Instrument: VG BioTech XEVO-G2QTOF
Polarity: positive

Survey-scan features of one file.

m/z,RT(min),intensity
225.147,3.80,1.2e2
171.138,3.80,1.1e2
197.117,3.81,3.9e2
167.108,3.82,1.6e2
295.093,3.82,1.5e2
135.117,3.82,1.4e2
181.119,3.82,1.3e2
936.278,3.83,1.7e2
931.258,3.83,1.2e2
964.305,3.84,1.4e2
184.989,3.84,1.2e2
951.277,3.84,2.8e2
641.168,3.84,1.8e2
111.081,3.84,1.4e2
169.977,3.85,2.6e2
567.181,3.85,1.5e2
154.991,3.85,1.2e2
141.091,3.85,1.1e2
142.125,3.85,1.5e2
202.947,3.85,1.4e2
335.078,3.85,1.3e2
154.161,3.85,1.3e2
171.993,3.86,2.3e2
935.283,3.86,2.2e2
169.970,3.86,1.9e2
365.135,3.86,3.8e2
607.282,3.86,1.3e2
308.093,3.86,1.2e2
207.134,3.87,2.7e2
202.952,3.87,2.4e2
365.130,3.87,1.9e2
183.102,3.87,1.9e2
158.001,3.87,1.7e2
158.005,3.87,1.4e2
606.275,3.87,2.9e2
422.193,3.87,2.7e2
648.188,3.87,1.6e2
163.111,3.87,1.4e2
624.284,3.88,4.1e2
225.148,3.89,2.7e2
583.234,3.89,1.4e2
208.134,3.92,1.9e2
167.106,3.92,1.4e2
1221.308,3.93,3.6e2
302.037,3.93,2.3e2
342.213,3.94,3.2e2
1274.214,3.94,1.5e2
345.565,3.94,1.2e2
665.081,3.95,2.4e2
903.494,3.96,1.8e2
130.049,3.97,1.8e2
810.808,3.97,1.4e2
186.956,3.98,2.5e2
809.815,3.98,1.8e2
163.060,3.98,1.8e2
811.827,3.98,1.2e2
145.048,4.00,1.7e2
223.134,4.00,1.5e2
227.127,4.00,1.3e2
227.166,4.00,1.7e2
127.036,4.00,1.2e2
182.984,4.01,2.3e2
613.185,4.01,1.6e2
771.204,4.02,1.3e2
917.491,4.02,1.3e2
714.389,4.02,1.3e2
812.360,4.03,1.4e2
142.121,4.03,1.5e2
757.442,4.05,1.9e2
777.265,4.05,1.3e2
158.002,4.06,1.4e2
130.963,4.06,3.8e2
169.977,4.06,3.1e2
186.957,4.06,2.8e2
933.269,4.06,1.4e2
110.019,4.07,3.8e2
116.069,4.07,1.4e2
141.956,4.07,1.3e2
182.982,4.07,2.6e2
445.316,4.07,1.5e2
137.094,4.07,1.3e2
387.191,4.07,1.6e2
197.115,4.07,1.5e2
227.163,4.08,2.9e2
503.245,4.08,2.8e2
304.059,4.08,2.7e2
591.388,4.08,1.7e2
209.150,4.09,2.6e2
411.329,4.09,2.0e2
555.362,4.09,1.7e2
377.315,4.09,1.5e2
413.340,4.09,1.3e2
592.401,4.09,1.3e2
971.458,4.09,1.2e2
133.099,4.09,1.2e2
753.326,4.10,2.5e2
141.958,4.10,2.1e2
128.947,4.10,2.0e2
191.146,4.10,1.6e2
173.152,4.10,1.4e2
